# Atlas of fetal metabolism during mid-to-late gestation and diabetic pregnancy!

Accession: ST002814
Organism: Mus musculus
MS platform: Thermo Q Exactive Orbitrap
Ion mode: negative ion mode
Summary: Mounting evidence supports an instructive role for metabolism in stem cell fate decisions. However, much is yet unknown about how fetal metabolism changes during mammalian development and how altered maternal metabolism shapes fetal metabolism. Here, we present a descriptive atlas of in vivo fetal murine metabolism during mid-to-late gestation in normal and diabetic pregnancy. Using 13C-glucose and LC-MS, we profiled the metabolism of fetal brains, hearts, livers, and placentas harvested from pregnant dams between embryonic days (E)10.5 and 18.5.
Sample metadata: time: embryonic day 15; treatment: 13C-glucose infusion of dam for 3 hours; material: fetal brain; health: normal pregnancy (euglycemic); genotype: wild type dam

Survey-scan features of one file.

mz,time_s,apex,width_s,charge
184.936,713,1.5e4,56,-
76.990,713,1.1e4,80,-
272.882,716,2.1e5,45,-
114.932,716,1.2e5,45,-
196.902,716,7.0e4,45,-
224.914,716,5.5e4,87,-
178.901,716,3.2e4,49,-
286.011,716,3.2e4,91,-
273.889,716,2.5e4,42,-
307.993,716,1.6e4,81,-
215.046,716,1.2e4,94,-
270.887,716,1.1e4,28,-
116.932,716,9.7e3,28,-
116.936,716,9.3e3,14,-
192.910,720,9.7e4,49,-
323.144,720,9.2e4,28,1
206.045,720,8.5e4,94,-
156.941,720,8.1e4,87,-
118.925,720,7.7e4,45,-
222.913,720,4.4e4,67,-
166.955,720,4.3e4,101,-
290.892,720,3.7e4,42,1
138.940,720,3.0e4,87,-
312.009,720,2.3e4,67,-
184.952,720,1.9e4,73,-
345.126,720,1.9e4,28,-
134.893,720,1.6e4,66,-
282.905,720,1.5e4,60,-
258.890,720,1.4e4,77,-
194.913,720,1.3e4,25,-
290.015,720,1.3e4,32,-
154.958,720,1.2e4,63,-
485.195,720,1.1e4,21,-
236.886,720,1.1e4,32,-
188.937,724,9.4e4,80,-
140.964,724,9.1e4,80,1
180.956,724,6.2e4,63,-
228.930,724,5.3e4,67,-
246.928,724,3.6e4,56,-
192.918,724,2.9e4,87,-
254.918,724,2.7e4,67,-
290.028,724,2.6e4,74,-
138.909,724,2.3e4,38,-
272.017,724,1.9e4,80,-
264.907,724,1.9e4,73,-
258.919,724,1.8e4,87,-
158.974,724,1.7e4,67,-
134.971,724,1.7e4,84,-
194.875,724,1.7e4,45,-
262.906,724,1.2e4,49,-
171.958,724,1.1e4,59,-
172.975,724,1.1e4,53,-
206.936,724,9.8e3,56,-
238.947,724,9.6e3,18,-
330.037,724,9.3e3,70,-
216.914,724,9.0e3,52,-
184.966,727,8.5e4,111,-
158.942,727,8.2e4,94,-
250.035,727,6.8e4,90,-
250.946,727,4.2e4,80,-
204.911,727,3.8e4,77,-
328.923,727,3.2e4,69,-
123.945,727,2.9e4,28,-
268.070,727,2.3e4,84,-
244.904,727,1.8e4,63,-
148.960,727,1.7e4,60,-
294.902,727,1.7e4,63,-
176.894,727,1.5e4,42,-
132.982,727,1.5e4,63,-
194.933,727,1.5e4,32,-
314.884,727,1.5e4,59,-
242.912,727,1.5e4,63,-
194.950,727,1.4e4,67,-
276.930,727,1.3e4,84,-
116.930,727,1.3e4,32,-
312.900,727,1.2e4,67,-
244.873,727,1.1e4,25,-
214.938,727,9.5e3,70,-
156.907,727,9.2e3,21,-
122.966,731,1.4e5,94,-
94.991,731,9.7e4,107,-
140.976,731,6.0e4,87,-
182.896,731,3.4e4,87,-
116.914,731,2.5e4,31,-
116.941,731,2.3e4,21,-
156.919,731,1.9e4,42,-
220.934,731,1.6e4,80,-
194.938,731,1.6e4,67,-
189.957,731,1.3e4,56,-
197.901,731,9.0e3,31,-
173.956,734,4.4e4,69,-
232.923,734,3.7e4,70,-
298.912,734,1.5e4,80,-
112.002,734,1.4e4,17,-
328.014,734,1.4e4,38,-
313.184,737,1.6e5,17,-
203.087,737,1.3e5,20,-
291.053,737,5.5e4,17,-
287.037,737,5.2e4,13,-
154.945,737,4.9e4,73,-
285.036,737,4.7e4,17,-
243.080,737,4.4e4,17,-
309.051,737,3.6e4,13,-
174.953,737,3.0e4,35,-
269.059,737,2.8e4,20,-
265.044,737,2.6e4,13,-
183.029,737,2.0e4,54,-
205.085,737,1.6e4,37,-
343.061,737,1.6e4,17,-
194.935,737,1.3e4,35,-
166.076,737,1.0e4,108,-
184.892,737,1.0e4,38,-
94.982,737,9.5e3,45,-
265.055,741,2.1e5,17,-
170.995,741,1.6e5,27,-
115.919,741,1.4e5,13,-
245.022,741,9.4e4,10,-
229.079,741,8.4e4,20,-
331.182,741,7.5e4,20,-
219.064,741,7.5e4,20,-
182.937,741,6.3e4,23,-
251.061,741,5.1e4,13,-
269.071,741,4.4e4,17,-
406.900,741,4.4e4,13,-
238.107,741,3.5e4,482,-
195.049,741,3.4e4,21,-
483.983,741,3.4e4,33,-
146.093,741,3.1e4,23,-
381.201,741,2.9e4,21,-
347.159,741,2.9e4,23,-
182.929,741,2.6e4,59,-
212.087,741,2.6e4,23,-
293.174,741,2.3e4,401,-
156.065,741,2.2e4,384,-
233.101,741,2.1e4,234,-
226.107,741,1.6e4,111,-
201.075,741,1.3e4,111,-
199.096,741,1.3e4,141,-
172.096,741,1.2e4,483,-
260.128,741,1.1e4,24,-
440.018,744,1.7e5,33,-
111.007,744,1.6e5,10,-
462.000,744,8.4e4,13,-
510.114,744,6.2e4,30,1
461.987,744,5.1e4,33,-
510.129,744,4.8e4,13,-
223.086,744,4.7e4,37,-
526.093,744,4.2e4,27,-
159.064,744,2.4e4,571,-
512.103,744,2.4e4,23,-
170.080,744,2.3e4,195,-
209.007,744,1.7e4,20,-
188.091,744,1.7e4,237,-
190.989,744,1.6e4,23,-
240.142,744,1.6e4,87,-
245.053,744,1.5e4,23,-
173.044,744,1.4e4,144,-
301.064,744,1.3e4,30,-
151.038,744,1.2e4,436,-
319.909,747,1.2e5,10,-
320.128,747,1.2e5,23,-
194.028,747,1.2e5,30,-
488.134,747,1.2e5,27,1
490.122,747,7.4e4,23,-
301.993,747,6.3e4,20,-
553.130,747,5.4e4,33,1
504.112,747,4.8e4,23,-
195.031,747,3.6e4,30,-
302.112,747,2.8e4,20,-
159.503,747,2.8e4,20,-
441.967,747,2.2e4,30,-
152.070,747,1.9e4,47,-
182.982,747,1.9e4,106,-
441.995,747,1.8e4,20,-
155.069,747,1.5e4,24,-
441.008,747,1.3e4,27,-
163.059,747,1.1e4,264,-
251.164,747,1.0e4,31,-
172.060,751,1.8e5,17,-
137.531,751,1.7e5,17,-
80.015,751,1.4e5,20,-
984.177,751,1.3e5,17,1
284.039,751,1.1e5,20,-
679.079,751,1.0e5,20,1
196.059,751,1.0e5,17,-
71.238,751,8.5e4,13,-
150.520,751,8.1e4,17,-
761.086,751,6.3e4,20,1
129.027,751,5.1e4,17,-
213.062,751,4.0e4,17,-
852.214,751,3.9e4,20,-
75.513,751,3.1e4,17,-
258.060,751,3.0e4,17,-
346.056,751,2.9e4,23,-
182.976,751,2.9e4,40,-
783.066,751,2.7e4,23,-
182.943,751,2.5e4,31,-
129.037,751,2.1e4,60,-
138.032,751,2.1e4,13,-
71.237,751,2.1e4,14,-
73.679,751,1.8e4,17,-
80.266,751,1.6e4,13,-
160.024,751,1.5e4,36,-
127.038,751,1.5e4,168,-
532.538,751,1.3e4,17,-
96.983,751,1.3e4,496,-
145.075,751,1.3e4,20,-
191.048,751,1.2e4,23,-
100.021,751,1.1e4,78,-
685.092,754,1.9e5,23,1
424.033,754,1.7e5,20,1
173.007,754,9.3e4,23,-
358.016,754,9.3e4,33,1
701.059,754,7.5e4,23,1
319.979,754,6.9e4,10,-
302.064,754,6.9e4,17,-
380.027,754,5.7e4,20,-
398.037,754,5.2e4,20,-
107.520,754,4.5e4,17,-
73.680,754,4.4e4,13,-
665.087,754,4.4e4,20,-
320.104,754,4.1e4,23,-
362.028,754,4.0e4,23,-
874.195,754,3.6e4,20,-
687.069,754,3.3e4,20,-
362.016,754,2.1e4,17,-
187.096,754,1.8e4,130,-
236.172,754,1.5e4,502,-
110.019,754,1.4e4,17,-
214.069,754,1.3e4,94,-
264.159,754,1.2e4,449,-
441.981,754,1.2e4,17,-
237.133,754,1.1e4,138,-
521.546,754,1.0e4,14,-
342.030,757,1.3e5,27,1
531.147,757,1.3e5,27,1
358.007,757,7.3e4,30,-
502.010,757,5.9e4,27,-
707.072,757,4.8e4,27,-
423.037,757,4.7e4,27,-
320.012,757,4.4e4,23,2
302.103,757,4.0e4,23,-
344.047,757,3.9e4,30,-
244.165,757,2.6e4,23,-
321.122,757,2.6e4,20,-
184.951,757,2.4e4,158,-
441.022,757,2.3e4,27,-
184.985,757,2.2e4,41,-
565.232,757,2.0e4,17,-
535.992,757,1.6e4,23,-
360.040,757,1.6e4,27,-
126.054,757,1.6e4,118,-
478.003,757,1.3e4,20,-
169.121,757,1.3e4,466,-
281.247,757,1.2e4,200,-
182.935,761,8.1e4,89,-
440.005,761,7.0e4,30,-
306.165,761,4.6e4,26,-
320.136,761,3.8e4,20,-
379.999,761,3.5e4,30,-
723.040,761,3.1e4,23,-
184.932,761,2.7e4,104,-
103.013,761,1.8e4,505,-
708.067,761,1.7e4,20,-
100.039,761,1.4e4,330,-
142.994,761,1.1e4,44,-
183.101,761,1.1e4,439,-
364.012,764,5.6e4,26,1
386.006,764,5.0e4,23,-
316.888,764,1.8e4,20,-
287.037,764,1.6e4,20,-
557.973,764,1.2e4,13,-
126.029,764,1.2e4,325,-
83.992,764,1.1e4,311,-
116.913,764,9.8e3,102,-
170.995,767,1.2e5,308,-
272.882,767,1.1e5,20,-
494.171,767,7.1e4,16,-
192.910,767,4.6e4,50,-
538.136,767,3.9e4,13,-
273.881,767,2.1e4,20,-
178.901,767,1.7e4,321,-
379.987,767,1.6e4,27,-
291.054,767,1.3e4,13,-
200.001,767,1.1e4,315,-
201.075,767,1.1e4,298,-
265.043,767,1.1e4,13,-
481.974,767,1.0e4,50,-
99.006,767,9.8e3,30,-
195.904,771,1.4e5,50,1
182.990,771,7.1e4,127,-
516.154,771,6.2e4,16,-
182.954,771,6.1e4,136,-
114.932,771,4.6e4,60,-
235.952,771,4.3e4,16,-
196.902,771,3.9e4,36,-
112.935,771,3.5e4,20,-
184.987,771,2.5e4,150,-
184.951,771,2.1e4,166,-
290.892,771,1.7e4,16,-
341.177,771,1.5e4,16,-
411.087,771,1.4e4,106,-
336.896,771,1.3e4,106,-
116.941,771,1.3e4,30,-
356.184,771,1.2e4,13,-
238.868,771,1.1e4,165,-
144.914,771,9.4e3,53,-
173.043,771,9.2e3,277,-
118.931,771,9.2e3,40,-
319.061,774,7.8e4,20,-
341.189,774,5.0e4,23,-
173.093,774,2.4e4,23,-
361.148,774,1.4e4,253,-
381.169,774,9.0e3,13,-
241.058,777,1.9e4,109,-
194.944,777,1.5e4,88,-
155.945,777,9.2e3,121,-
347.214,781,2.0e5,20,1
235.077,781,1.4e5,30,1
293.061,781,1.2e5,33,1
213.082,781,1.0e5,30,1
271.080,781,9.9e4,30,-
384.190,781,9.6e4,26,1
279.067,781,8.5e4,37,-
174.100,781,7.5e4,26,1
178.058,781,7.5e4,30,-
154.060,781,7.4e4,37,-
391.177,781,7.4e4,23,1
257.085,781,7.3e4,30,-
521.324,781,6.4e4,17,1
118.049,781,6.2e4,71,-
315.043,781,4.5e4,33,-
156.076,781,3.9e4,26,-
445.190,781,3.7e4,20,-
369.183,781,3.6e4,23,-
251.093,781,2.8e4,30,-
467.172,781,2.8e4,20,-
543.308,781,2.7e4,17,-
475.160,781,2.1e4,20,-
295.041,781,2.0e4,30,-
182.945,781,1.9e4,33,-
565.290,781,1.9e4,17,-
385.159,781,1.8e4,20,-
337.025,781,1.7e4,30,-
489.155,781,1.7e4,20,-
222.083,781,1.7e4,30,-
485.023,781,1.6e4,23,-
329.070,781,1.6e4,23,-
407.140,781,1.6e4,16,-
580.283,781,1.6e4,13,-
182.941,781,1.5e4,13,-
558.300,781,1.5e4,20,-
317.022,781,1.5e4,30,-
258.080,781,1.2e4,13,-
273.075,781,1.1e4,17,-
262.076,781,1.1e4,30,-
129.998,781,1.0e4,328,-
373.063,781,1.0e4,17,-
104.033,781,9.7e3,13,-
154.945,784,7.6e4,152,-
301.049,784,7.4e4,33,-
229.060,784,7.0e4,30,-
253.075,784,6.5e4,30,1
232.923,784,5.6e4,135,-
362.145,784,4.3e4,33,-
174.953,784,4.0e4,152,-
211.058,784,4.0e4,33,-
295.032,784,3.8e4,33,-
319.047,784,3.4e4,33,-
391.165,784,3.2e4,20,-
335.024,784,2.3e4,33,-
195.049,784,2.1e4,71,-
315.031,784,2.0e4,33,-
251.051,784,1.7e4,33,-
407.046,784,1.6e4,30,-
331.008,784,1.2e4,27,-
273.059,784,1.2e4,20,-
385.030,784,1.1e4,23,-
99.007,784,1.1e4,27,-
173.956,787,6.7e4,159,1
343.061,787,2.7e4,44,-
182.978,787,2.6e4,30,-
293.049,787,1.9e4,33,-
341.041,787,1.5e4,33,-
138.986,787,9.6e3,232,-
173.076,791,2.5e4,30,-
317.872,791,1.5e4,27,-
309.026,791,1.1e4,27,-
94.982,791,9.7e3,27,-
182.954,797,6.7e4,215,-
153.065,797,1.7e4,27,-
94.976,797,9.9e3,302,-
94.991,801,1.6e5,63,-
182.898,804,1.4e4,24,-
182.936,807,6.8e4,52,-
198.953,807,3.0e4,284,-
298.912,807,1.7e4,237,-
182.995,807,1.4e4,62,-
449.102,811,2.1e5,20,1
224.047,811,4.3e4,20,-
